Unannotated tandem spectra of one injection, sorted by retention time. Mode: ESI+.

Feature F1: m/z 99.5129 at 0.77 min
S (30-100%): 88.0073, 96.0134, 97.0069, 98.0021

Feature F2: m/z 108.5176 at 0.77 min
S (30-100%): 87.0037, 90.9542, 96.0090, 98.0179, 100.0337 | M (10-30%): 89.9656

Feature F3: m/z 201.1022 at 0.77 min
S (30-100%): 117.9391, 128.9573, 131.9756, 138.0689, 141.9600, 148.9769, 157.1331, 158.9734, 159.9676, 165.0051, 176.9777, 177.9564, 177.9776, 181.9833

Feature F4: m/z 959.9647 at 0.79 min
S (30-100%): 246.0600, 368.9873, 596.9119, 654.9172, 711.9047, 825.9112, 854.7295, 893.9345, 930.7468, 959.9684 | M (10-30%): 398.2266, 770.4247, 840.5957, 943.9907

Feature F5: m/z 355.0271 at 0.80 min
S (30-100%): 98.9577, 183.0468, 228.0177, 355.0260 | M (10-30%): 138.0012, 182.9984, 224.0754, 249.0314, 267.0423, 301.9618, 311.0360, 312.0348, 318.9697, 353.0186

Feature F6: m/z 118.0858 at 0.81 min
S (30-100%): 118.0873 | M (10-30%): 101.0223

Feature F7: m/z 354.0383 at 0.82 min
S (30-100%): 140.9830, 179.0308, 188.9188, 196.0271, 205.0478, 211.9627, 227.1300, 239.0938, 268.0510, 293.0266, 311.0332, 335.2340, 337.0163, 352.2683

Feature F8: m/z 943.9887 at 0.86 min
S (30-100%): 943.9937 | M (10-30%): 211.1385, 297.0250, 350.1261, 367.0157, 408.9976, 636.9963, 749.1042, 755.9373, 768.8583, 794.1100, 866.3635, 941.0002 | W (0-10%): 800.9760

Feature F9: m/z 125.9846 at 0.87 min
S (30-100%): 108.9837, 109.0999

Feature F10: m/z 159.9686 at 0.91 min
S (30-100%): 97.9681, 106.9470, 141.0868, 142.0566, 159.9661 | M (10-30%): 132.0007, 141.9542, 154.9982

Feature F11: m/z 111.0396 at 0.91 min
S (30-100%): 87.0036, 99.0144, 100.0398

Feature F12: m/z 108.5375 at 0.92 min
S (30-100%): 78.5016, 98.5129

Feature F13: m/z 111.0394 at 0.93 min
S (30-100%): 87.0036, 88.0246, 96.0090, 97.0284, 99.0131

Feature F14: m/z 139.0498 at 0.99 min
S (30-100%): 102.9701, 115.9742, 117.5401, 139.0531 | M (10-30%): 122.2657

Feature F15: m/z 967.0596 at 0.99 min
S (30-100%): 677.9751, 738.9379, 795.5343, 922.0152 | M (10-30%): 321.9308, 361.0271, 439.9859, 543.9397, 575.6951, 769.1458, 779.9009, 854.7361, 868.6128, 922.9103

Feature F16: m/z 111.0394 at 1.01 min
S (30-100%): 98.4810, 98.5127, 99.0119, 99.5138, 99.5325, 100.5075, 108.5380

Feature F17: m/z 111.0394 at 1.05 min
S (30-100%): 87.0029, 91.0246, 100.0317, 102.0359

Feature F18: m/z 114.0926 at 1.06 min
S (30-100%): 97.0050, 102.6331, 114.0898

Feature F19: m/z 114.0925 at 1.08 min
S (30-100%): 82.5435, 114.0918

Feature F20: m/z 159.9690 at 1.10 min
S (30-100%): 84.9594, 96.0557, 97.9701, 119.0643, 125.0931, 144.1087, 148.9769, 159.9662 | M (10-30%): 149.9831

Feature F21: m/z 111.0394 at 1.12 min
S (30-100%): 98.5130, 99.5293, 111.0396 | M (10-30%): 90.5265, 96.2409, 99.0145, 108.5152, 108.5375, 109.2807 | W (0-10%): 109.1747

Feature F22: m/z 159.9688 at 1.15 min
S (30-100%): 97.9687, 101.0123, 105.9585, 112.9540, 141.9623, 159.9669 | M (10-30%): 143.0749, 148.9721

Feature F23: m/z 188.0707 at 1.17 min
S (30-100%): 99.0875, 118.0664, 143.0677, 144.0837, 146.0602, 170.0636, 170.9384, 171.1386, 172.1022, 188.0683 | M (10-30%): 153.1254

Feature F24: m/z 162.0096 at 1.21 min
S (30-100%): 105.0314, 143.9977 | W (0-10%): 116.4841

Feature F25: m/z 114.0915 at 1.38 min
S (30-100%): 114.0922 | M (10-30%): 97.0265

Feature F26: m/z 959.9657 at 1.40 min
S (30-100%): 249.0566, 371.9452, 581.0974, 671.9167, 736.8693, 825.9894, 826.7288, 959.9669 | M (10-30%): 613.9142, 728.9419, 792.8729, 944.1378, 957.2119, 957.9993

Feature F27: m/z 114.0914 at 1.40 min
S (30-100%): 113.0259, 113.0555, 113.9259, 114.0952 | M (10-30%): 113.9535

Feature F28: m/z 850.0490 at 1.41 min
S (30-100%): 193.8055, 304.9228, 477.0115, 511.8519, 572.7271, 597.8888, 651.0822, 676.9761, 682.6258, 698.4279, 715.4951, 747.0222, 807.9954, 808.0624

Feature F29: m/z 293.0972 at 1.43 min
S (30-100%): 105.0681, 132.0647, 160.0630, 193.0838, 222.9490, 247.0839, 251.0023, 251.1156, 267.1105, 277.1185, 277.2178 | M (10-30%): 241.1608

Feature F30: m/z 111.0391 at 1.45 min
S (30-100%): 87.0073, 90.5264, 97.0303, 97.5264, 98.5111, 98.9945, 99.5332 | M (10-30%): 99.1627, 101.2821, 107.8390 | W (0-10%): 109.5343

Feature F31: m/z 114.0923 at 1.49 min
S (30-100%): 114.0913 | M (10-30%): 96.0830

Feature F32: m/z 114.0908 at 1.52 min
S (30-100%): 114.0922

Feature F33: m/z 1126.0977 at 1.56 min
S (30-100%): 146.0554, 169.0489, 188.0726, 205.0973, 206.1039, 249.0941, 251.0936, 376.0085, 635.0112, 767.6628, 922.0053, 923.0059, 984.8142, 1091.5823

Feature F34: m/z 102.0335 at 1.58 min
S (30-100%): 79.0167, 88.0286, 97.0254, 100.0356

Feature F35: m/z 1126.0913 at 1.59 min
S (30-100%): 146.0602, 157.0442, 159.1137, 188.0717, 205.0945, 207.0966, 249.0594, 285.1377, 791.0035, 921.9965, 923.0084 | M (10-30%): 189.0909, 589.0548, 922.2869

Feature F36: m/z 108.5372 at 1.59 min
S (30-100%): 97.5127, 98.5131, 99.5153 | M (10-30%): 90.9506

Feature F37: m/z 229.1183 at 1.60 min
S (30-100%): 95.0859, 183.1147, 211.1212, 229.1205 | M (10-30%): 111.0458, 116.0682, 117.0792, 118.0880, 153.9506, 159.9675, 177.9775, 183.1409, 188.0618, 213.0696

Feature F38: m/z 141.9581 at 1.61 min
S (30-100%): 111.0374, 123.0868

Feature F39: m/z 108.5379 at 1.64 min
S (30-100%): 98.0179, 98.5112, 99.5134, 105.0151 | M (10-30%): 98.5579, 98.5973, 98.6329, 98.6546 | W (0-10%): 77.8478

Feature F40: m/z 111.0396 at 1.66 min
S (30-100%): 79.0167, 87.0036, 88.0236, 96.0109, 97.0323, 99.0182

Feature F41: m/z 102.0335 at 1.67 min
S (30-100%): 90.5264 | M (10-30%): 92.2253

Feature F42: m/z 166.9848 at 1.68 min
S (30-100%): 89.0571, 95.0859, 99.0459, 120.0816, 131.0721, 141.0513, 149.0108, 149.9660, 151.0963, 166.9848

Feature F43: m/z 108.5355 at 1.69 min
S (30-100%): 89.5079, 98.5124 | M (10-30%): 100.6509

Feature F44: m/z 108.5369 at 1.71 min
S (30-100%): 98.5124

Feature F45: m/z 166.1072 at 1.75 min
S (30-100%): 84.9594, 88.9333, 107.0497, 129.9757, 130.9589, 147.0468, 148.9792, 150.0585

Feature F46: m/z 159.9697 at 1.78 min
S (30-100%): 95.0879, 99.0756, 123.0791, 131.9755, 142.9607, 144.0943, 159.9673 | M (10-30%): 113.9661, 140.1673, 141.0915, 143.9965

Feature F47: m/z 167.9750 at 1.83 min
S (30-100%): 89.0646, 107.1012, 116.8727, 116.9695, 125.0975, 127.0752, 130.9703, 151.0904, 151.1099, 167.9760 | M (10-30%): 143.9941, 144.9666, 151.0562

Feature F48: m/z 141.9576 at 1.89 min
S (30-100%): 84.0257, 95.0860 | M (10-30%): 97.0813

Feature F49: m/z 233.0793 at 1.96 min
S (30-100%): 161.1010, 171.1074, 197.1184, 217.1018, 224.0457, 233.0783 | M (10-30%): 181.0914

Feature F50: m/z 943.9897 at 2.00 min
S (30-100%): 943.9946 | M (10-30%): 273.0597, 312.1612, 442.1691, 466.1328, 634.7557, 735.2349, 756.3583, 765.1147, 769.0625, 915.6345, 919.7537 | W (0-10%): 345.0671, 839.4377

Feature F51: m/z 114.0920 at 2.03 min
S (30-100%): 98.2995, 114.0890 | M (10-30%): 91.5317, 97.1009

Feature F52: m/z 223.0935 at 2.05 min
S (30-100%): 223.0964 | M (10-30%): 161.9221, 165.1251, 187.1089, 205.1304, 221.0179

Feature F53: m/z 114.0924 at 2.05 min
S (30-100%): 92.0440, 97.0657, 114.0952 | M (10-30%): 89.9336

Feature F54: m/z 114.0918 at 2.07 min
S (30-100%): 114.0907 | M (10-30%): 97.0285

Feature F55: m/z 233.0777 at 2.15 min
S (30-100%): 179.1091, 188.1272, 214.9628, 233.0777 | M (10-30%): 185.9251, 198.1215, 218.1104 | W (0-10%): 143.9727

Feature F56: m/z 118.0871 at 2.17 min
S (30-100%): 118.0873 | M (10-30%): 108.6560

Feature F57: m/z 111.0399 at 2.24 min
S (30-100%): 98.5122 | M (10-30%): 97.0049, 99.1746, 99.5312, 107.5234 | W (0-10%): 84.8367, 97.8880, 98.7770

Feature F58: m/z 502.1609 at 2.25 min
S (30-100%): 137.0618, 138.0618, 209.0667, 254.1457, 263.9585, 281.1038, 281.1438, 303.1304, 317.0729, 323.1442, 327.1230, 371.2359, 405.1591, 502.1627

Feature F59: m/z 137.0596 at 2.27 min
S (30-100%): 137.0590 | W (0-10%): 95.3750

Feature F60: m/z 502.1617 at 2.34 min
S (30-100%): 169.0515, 185.0750, 351.1349, 502.1611 | M (10-30%): 138.0666, 159.0837, 251.1345, 254.1299, 263.1292, 308.1212, 317.0872, 341.0720, 382.1160, 474.1111

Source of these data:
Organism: Homo sapiens
MS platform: maXis
Treatment: common beauty products applied
Time: week 6.5
Clinical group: healthy
Method: C18 positive ESI, maXis Q-TOF
Material: skin swab, Arm
Data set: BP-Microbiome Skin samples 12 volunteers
